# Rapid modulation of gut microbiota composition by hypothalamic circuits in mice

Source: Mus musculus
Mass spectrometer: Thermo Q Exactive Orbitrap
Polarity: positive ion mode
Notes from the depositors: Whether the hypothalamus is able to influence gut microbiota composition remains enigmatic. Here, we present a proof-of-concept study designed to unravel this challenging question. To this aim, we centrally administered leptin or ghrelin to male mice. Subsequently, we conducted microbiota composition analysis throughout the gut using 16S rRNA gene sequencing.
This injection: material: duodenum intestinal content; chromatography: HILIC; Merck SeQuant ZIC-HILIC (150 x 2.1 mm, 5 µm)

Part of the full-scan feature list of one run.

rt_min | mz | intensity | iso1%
16.17 | 156.0822 | 3.2e5 | -
16.17 | 320.1571 | 2.6e5 | -
16.17 | 200.0406 | 2.0e5 | -
16.17 | 599.8566 | 2.0e5 | 78
16.17 | 156.0247 | 2.0e5 | -
16.17 | 497.2830 | 1.9e5 | -
16.17 | 83.0400 | 1.9e5 | -
16.17 | 156.0854 | 1.8e5 | -
16.17 | 93.0448 | 1.6e5 | -
16.17 | 82.0522 | 1.3e5 | -
16.17 | 114.0335 | 1.2e5 | -
16.17 | 455.2604 | 1.0e5 | -
16.17 | 256.0012 | 1.0e5 | -
16.17 | 194.0326 | 9.2e4 | -
16.17 | 471.2924 | 7.6e4 | -
16.17 | 209.0518 | 6.1e4 | -
16.17 | 282.2789 | 4.6e4 | -
16.17 | 206.1022 | 3.9e4 | -
16.22 | 446.2720 | 1.9e5 | -
16.22 | 409.2440 | 1.1e5 | -
16.22 | 388.2300 | 5.7e4 | -
16.27 | 274.2122 | 2.2e5 | -
16.27 | 349.1900 | 2.0e5 | -
16.27 | 208.1808 | 1.3e5 | -
16.27 | 598.2935 | 9.8e4 | -
16.27 | 404.2500 | 6.6e4 | -
16.33 | 104.0706 | 1.8e6 | -
16.33 | 137.0458 | 1.6e6 | -
16.33 | 124.0869 | 5.1e5 | 8
16.33 | 253.1292 | 2.6e5 | -
16.33 | 107.9669 | 1.8e5 | -
16.33 | 343.2337 | 1.2e5 | -
16.33 | 442.2405 | 8.7e4 | -
16.33 | 457.2764 | 6.5e4 | -
16.33 | 138.0663 | 5.3e4 | -
16.33 | 188.0917 | 4.0e4 | -
16.38 | 122.0844 | 1.8e6 | -
16.38 | 120.0807 | 1.6e6 | 7
16.38 | 72.0809 | 8.5e5 | 5
16.38 | 121.0648 | 8.2e5 | 6
16.38 | 161.1284 | 6.8e5 | -
16.38 | 156.0721 | 6.4e5 | -
16.38 | 111.0442 | 5.6e5 | -
16.38 | 189.1233 | 3.4e5 | -
16.38 | 70.0652 | 2.3e5 | -
16.38 | 110.0601 | 2.2e5 | -
16.38 | 148.0969 | 2.1e5 | -
16.38 | 279.1680 | 2.1e5 | -
16.38 | 883.4745 | 1.9e5 | 50
16.38 | 509.2756 | 1.7e5 | -
16.38 | 231.1701 | 1.5e5 | -
16.38 | 315.2024 | 1.5e5 | -
16.38 | 91.0520 | 1.5e5 | -
16.38 | 152.0541 | 1.4e5 | -
16.38 | 215.1389 | 1.3e5 | -
16.38 | 361.2186 | 1.2e5 | -
16.38 | 312.1663 | 1.2e5 | -
16.38 | 105.0699 | 1.1e5 | -
16.38 | 229.1544 | 1.1e5 | -
16.38 | 87.0441 | 9.0e4 | -
16.38 | 83.0494 | 8.7e4 | -
16.38 | 152.0221 | 7.6e4 | -
16.38 | 148.0870 | 7.5e4 | -
16.38 | 245.1857 | 7.3e4 | -
16.38 | 123.0996 | 7.2e4 | -
16.38 | 376.2954 | 6.7e4 | -
16.38 | 210.1123 | 6.2e4 | -
16.38 | 412.2495 | 5.9e4 | -
16.38 | 92.1103 | 5.7e4 | -
16.38 | 142.0612 | 5.7e4 | -
16.38 | 163.0795 | 4.3e4 | -
16.38 | 215.1026 | 4.2e4 | -
16.38 | 168.0654 | 4.1e4 | -
16.38 | 115.0503 | 4.0e4 | -
16.38 | 103.0542 | 3.8e4 | -
16.38 | 188.1279 | 3.8e4 | -
16.38 | 174.1124 | 3.7e4 | -
16.43 | 175.1436 | 1.0e6 | 10
16.43 | 347.2286 | 3.4e5 | -
16.43 | 83.0805 | 1.8e5 | -
16.43 | 322.2121 | 1.7e5 | -
16.43 | 373.2190 | 1.7e5 | -
16.43 | 114.0987 | 1.0e5 | -
16.43 | 110.0569 | 6.9e4 | -
16.43 | 219.1337 | 4.4e4 | -
16.43 | 176.1071 | 4.2e4 | -
16.43 | 77.0364 | 4.0e4 | -
16.49 | 176.1165 | 1.8e6 | -
16.49 | 303.2023 | 7.2e5 | -
16.49 | 130.0975 | 6.9e5 | -
16.49 | 523.3422 | 4.6e5 | -
16.49 | 158.0924 | 4.0e5 | -
16.49 | 184.1240 | 1.7e5 | -
16.49 | 278.1532 | 1.7e5 | -
16.49 | 112.0504 | 1.5e5 | -
16.49 | 444.2812 | 1.3e5 | -
16.49 | 275.0434 | 8.3e4 | -
16.49 | 157.1083 | 7.6e4 | -
16.49 | 212.1391 | 7.3e4 | -
16.49 | 403.1492 | 6.9e4 | -
16.49 | 213.0747 | 6.8e4 | -
16.49 | 256.1752 | 4.0e4 | -
16.49 | 93.0651 | 3.7e4 | -
16.49 | 172.1523 | 3.6e4 | -
16.54 | 197.1008 | 8.6e5 | 11
16.54 | 79.9898 | 8.4e5 | -
16.54 | 375.2345 | 6.0e5 | -
16.54 | 489.1145 | 2.2e5 | -
16.54 | 371.2120 | 1.8e5 | -
16.54 | 511.2914 | 8.0e4 | -
16.54 | 358.1845 | 6.0e4 | -
16.54 | 389.2580 | 5.7e4 | -
16.60 | 361.1980 | 2.6e5 | -
16.60 | 81.0428 | 1.0e5 | -
16.65 | 146.0812 | 1.1e6 | -
16.65 | 126.0550 | 7.9e5 | -
16.65 | 170.0924 | 6.8e5 | -
16.65 | 345.2129 | 3.5e5 | -
16.65 | 241.1293 | 3.4e5 | -
16.65 | 191.1390 | 9.4e4 | -
16.65 | 183.0844 | 5.3e4 | -
16.65 | 115.0726 | 4.7e4 | -
16.65 | 182.1176 | 4.0e4 | -
16.70 | 260.1715 | 1.4e6 | 9
16.70 | 246.1810 | 1.3e6 | -
16.70 | 257.1242 | 1.3e6 | -
16.70 | 338.1820 | 4.0e5 | -
16.70 | 227.1248 | 3.9e5 | -
16.70 | 181.1334 | 1.9e5 | -
16.70 | 360.2237 | 1.1e5 | -
16.70 | 199.1315 | 8.9e4 | -
16.70 | 372.2241 | 7.6e4 | -
16.70 | 148.9934 | 7.3e4 | -
16.70 | 209.9459 | 6.1e4 | -
16.75 | 132.0768 | 1.3e6 | -
16.75 | 104.1070 | 7.8e5 | -
16.75 | 317.2181 | 5.1e5 | -
16.75 | 298.1507 | 2.7e5 | -
16.75 | 107.9669 | 1.6e5 | -
16.75 | 374.2394 | 1.4e5 | -
16.75 | 258.1099 | 1.0e5 | -
16.75 | 242.1497 | 7.2e4 | -
16.75 | 138.0549 | 4.7e4 | -
16.81 | 347.2285 | 5.6e5 | 18
16.81 | 79.0291 | 4.7e5 | -
16.81 | 333.1918 | 2.5e5 | -
16.81 | 249.0955 | 1.6e5 | -
16.81 | 285.6656 | 1.4e5 | -
16.81 | 186.1236 | 1.3e5 | -
16.81 | 127.0325 | 1.0e5 | -
16.81 | 371.6774 | 9.6e4 | -
16.81 | 292.2018 | 8.4e4 | -
16.81 | 424.7399 | 7.1e4 | -
16.81 | 483.2918 | 5.6e4 | -
16.81 | 134.0447 | 3.6e4 | -
16.86 | 214.6469 | 1.7e6 | 21
16.86 | 570.3245 | 1.2e6 | 29
16.86 | 333.2128 | 5.0e5 | 14
16.86 | 242.6417 | 4.8e5 | 18
16.86 | 459.2921 | 2.0e5 | -
16.86 | 373.2190 | 1.7e5 | -
16.86 | 414.2458 | 1.4e5 | -
16.86 | 303.2022 | 1.3e5 | -
16.86 | 575.3143 | 1.2e5 | -
16.86 | 592.3062 | 1.0e5 | -
16.86 | 428.2863 | 1.0e5 | -
16.86 | 172.1205 | 6.5e4 | -
16.86 | 340.1614 | 4.8e4 | -
16.86 | 710.8732 | 4.6e4 | -
16.86 | 373.3138 | 3.6e4 | -
16.92 | 289.1867 | 1.0e6 | -
16.92 | 293.2179 | 1.0e6 | -
16.92 | 343.2084 | 5.5e5 | 11
16.92 | 154.1235 | 3.0e5 | -
16.92 | 169.0946 | 2.9e5 | -
16.92 | 187.1803 | 2.2e5 | -
16.92 | 347.1371 | 2.0e5 | -
16.92 | 288.6660 | 1.8e5 | 32
16.92 | 814.4411 | 1.5e5 | -
16.92 | 288.2278 | 1.0e5 | -
16.92 | 179.6271 | 8.0e4 | -
16.92 | 330.1784 | 6.4e4 | -
16.97 | 129.1022 | 1.3e6 | 7
16.97 | 118.0661 | 1.0e6 | -
16.97 | 62.0603 | 8.4e5 | -
16.97 | 272.1714 | 8.2e5 | -
16.97 | 216.2069 | 7.9e5 | -
16.97 | 147.1065 | 7.3e5 | -
16.97 | 111.0441 | 7.2e5 | -
16.97 | 146.1652 | 6.4e5 | 7
16.97 | 121.0648 | 5.9e5 | -
16.97 | 438.2344 | 4.2e5 | -
16.97 | 173.1284 | 3.9e5 | -
16.97 | 462.2669 | 3.3e5 | -
16.97 | 75.0570 | 2.7e5 | -
16.97 | 147.1049 | 2.6e5 | -
16.97 | 147.0644 | 2.6e5 | -
16.97 | 347.2032 | 2.1e5 | -
16.97 | 386.2393 | 2.0e5 | -
16.97 | 191.0767 | 1.8e5 | -
